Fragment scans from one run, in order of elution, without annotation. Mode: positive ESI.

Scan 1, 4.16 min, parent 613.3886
Peak m/z,relative abundance
121.076,220
149.074,114
151.055,95
157.078,96
165.070,189
167.086,999
168.089,122
171.098,99
177.108,88
203.124,141
221.137,252
286.180,147
313.170,130
613.390,587

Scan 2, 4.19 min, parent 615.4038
Peak m/z,relative abundance
121.076,245
161.072,117
165.068,133
167.086,849
197.114,150
203.126,317
221.137,418
233.140,113
285.177,143
286.180,200
289.168,161
523.340,295
613.390,279
615.407,999

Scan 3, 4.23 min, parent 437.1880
Peak m/z,relative abundance
84.929,52
303.112,80
318.865,46
435.263,124
437.189,999

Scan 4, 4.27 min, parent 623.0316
Peak m/z,relative abundance
289.931,64
331.943,95
351.951,78
353.947,40
393.964,206
413.970,112
415.967,121
455.983,146
475.990,197
477.986,347
540.004,886
541.006,96
558.015,278
623.032,999

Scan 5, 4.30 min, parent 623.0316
Peak m/z,relative abundance
289.931,56
331.942,99
351.951,59
393.964,163
413.970,108
415.966,110
455.981,168
457.977,48
475.989,180
477.985,322
540.003,798
541.006,102
558.015,261
623.032,999

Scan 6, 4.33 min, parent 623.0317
Peak m/z,relative abundance
289.930,53
331.943,103
351.952,74
393.963,206
413.971,120
415.967,120
455.983,168
457.977,52
475.991,197
477.986,341
540.004,874
541.006,96
558.014,256
623.032,999

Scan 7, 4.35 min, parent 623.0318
Peak m/z,relative abundance
289.931,65
331.944,102
351.951,78
393.964,209
413.970,135
415.967,111
455.983,174
457.977,57
475.990,208
477.986,322
540.004,880
541.007,102
558.015,262
623.032,999

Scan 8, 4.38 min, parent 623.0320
Peak m/z,relative abundance
289.931,58
331.944,88
351.952,72
393.963,182
413.970,117
415.966,132
455.982,155
457.979,52
475.990,176
477.984,323
540.004,828
541.009,82
558.015,258
623.031,999

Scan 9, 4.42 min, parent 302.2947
Peak m/z,relative abundance
70.034,23
88.045,55
106.059,91
107.058,31
119.061,36
135.090,35
146.050,23
149.072,22
150.983,34
159.094,26
281.059,25
284.282,136
285.281,33
302.293,999

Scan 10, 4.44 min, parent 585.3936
Peak m/z,relative abundance
105.042,126
119.061,147
145.079,196
147.057,182
151.053,148
159.060,164
165.071,346
169.080,213
203.126,312
221.137,435
285.173,180
299.189,179
493.327,412
585.393,999

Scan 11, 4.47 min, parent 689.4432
Peak m/z,relative abundance
107.058,259
123.091,310
137.073,299
147.093,285
149.072,178
165.070,266
189.108,675
203.125,275
207.121,272
221.137,999
343.219,303
422.277,455
423.283,968
424.285,209

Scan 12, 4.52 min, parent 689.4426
Peak m/z,relative abundance
107.059,209
123.093,417
137.073,236
147.093,343
183.096,290
189.108,777
203.125,236
207.118,205
221.138,768
330.209,197
343.220,345
422.277,437
423.284,999
424.287,193

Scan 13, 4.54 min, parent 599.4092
Peak m/z,relative abundance
121.076,250
145.078,215
157.080,271
159.095,183
165.070,395
167.085,208
171.096,225
197.114,183
203.125,397
221.137,620
233.138,524
507.344,971
508.347,302
599.409,999

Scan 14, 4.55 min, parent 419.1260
Peak m/z,relative abundance
97.978,11
99.993,19
111.995,17
154.046,81
168.063,12
173.015,13
180.064,217
181.067,29
211.109,999
212.113,112
213.107,31

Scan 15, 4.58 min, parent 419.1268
Peak m/z,relative abundance
180.063,136
181.069,76
206.911,44
211.109,999
212.111,176
213.114,65
260.943,31
375.196,32
417.257,39

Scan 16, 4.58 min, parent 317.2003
Peak m/z,relative abundance
107.058,194
133.077,169
143.064,155
145.078,178
149.074,156
157.080,243
161.073,176
169.079,179
197.111,147
199.096,147
207.016,444
223.048,225
225.027,999
227.023,165

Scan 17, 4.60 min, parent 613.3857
Peak m/z,relative abundance
109.001,346
145.078,295
163.090,257
165.071,466
173.075,316
175.054,469
189.109,250
207.120,201
231.121,464
237.133,317
439.280,517
521.323,999
522.326,384
613.388,492

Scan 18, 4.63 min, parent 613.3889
Peak m/z,relative abundance
109.001,626
137.037,334
145.079,564
151.054,382
163.090,417
165.070,569
173.076,360
175.055,583
189.108,331
231.121,676
439.278,655
521.324,999
522.327,386
613.389,527

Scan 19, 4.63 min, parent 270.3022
Peak m/z,relative abundance
97.964,11
102.100,20
105.039,7
133.946,7
133.987,6
143.063,11
160.903,7
184.186,29
186.202,273
187.205,45
224.923,11
270.302,999

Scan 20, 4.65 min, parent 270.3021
Peak m/z,relative abundance
85.073,5
98.959,6
100.086,9
102.101,28
114.100,8
184.185,36
185.193,7
186.202,303
187.204,28
270.302,999

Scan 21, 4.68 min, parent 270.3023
Peak m/z,relative abundance
102.101,17
105.042,7
116.971,5
156.866,10
161.112,8
184.186,52
186.202,268
187.206,19
188.902,12
206.912,5
270.303,999

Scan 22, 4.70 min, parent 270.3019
Peak m/z,relative abundance
91.930,13
97.964,16
102.100,44
131.060,13
132.907,17
134.941,16
136.950,18
152.902,16
176.916,13
184.188,28
186.203,350
187.207,54
188.900,16
270.301,999

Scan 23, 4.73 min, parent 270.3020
Peak m/z,relative abundance
97.964,33
98.962,22
102.101,22
119.059,36
130.978,31
134.901,24
157.081,35
160.903,28
171.090,26
184.187,55
186.202,419
187.205,51
220.008,23
270.302,999

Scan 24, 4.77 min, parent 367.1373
Peak m/z,relative abundance
67.022,55
81.039,100
107.059,70
109.074,999
110.078,148
119.060,59
131.062,43
145.078,48
147.094,47
160.905,51
171.100,42
173.111,50
188.900,141
213.078,45

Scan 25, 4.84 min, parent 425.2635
Peak m/z,relative abundance
81.040,96
95.021,86
105.042,141
107.059,140
109.074,999
110.077,116
119.060,258
135.057,117
143.062,116
145.078,127
147.057,95
159.059,246
181.082,107
183.099,87

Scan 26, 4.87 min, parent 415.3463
Peak m/z,relative abundance
70.033,192
115.060,999
116.045,314
116.064,94
133.076,81
141.041,97
142.048,62
157.077,60
158.061,54
199.135,62
361.314,89
379.322,60
380.316,112
415.349,56

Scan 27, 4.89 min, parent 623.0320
Peak m/z,relative abundance
289.930,65
331.944,96
351.950,82
393.963,185
413.970,142
415.966,119
455.983,168
457.980,63
475.989,189
477.986,324
540.004,873
541.008,109
558.015,288
623.031,999

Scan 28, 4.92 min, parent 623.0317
Peak m/z,relative abundance
289.932,62
331.944,101
351.950,73
393.963,189
413.970,142
415.965,119
455.982,182
457.980,56
475.990,190
477.986,343
540.004,862
541.007,110
558.015,266
623.032,999

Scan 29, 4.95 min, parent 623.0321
Peak m/z,relative abundance
289.931,48
331.943,96
351.951,77
393.964,179
413.970,102
415.966,118
455.983,161
457.980,64
475.990,194
477.986,328
540.004,868
541.006,88
558.015,278
623.032,999

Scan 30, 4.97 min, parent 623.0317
Peak m/z,relative abundance
289.929,59
331.943,77
351.950,61
393.963,161
413.971,101
415.966,120
455.983,138
457.978,50
475.989,159
477.985,305
540.004,795
541.007,76
558.015,259
623.031,999

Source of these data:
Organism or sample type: Cyanobacteria
Instrument: maXis
Preparation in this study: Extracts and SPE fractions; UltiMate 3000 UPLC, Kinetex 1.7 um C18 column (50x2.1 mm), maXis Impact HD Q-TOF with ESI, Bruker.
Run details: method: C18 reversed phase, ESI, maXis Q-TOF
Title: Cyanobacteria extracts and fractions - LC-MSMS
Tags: Cyanobacteria
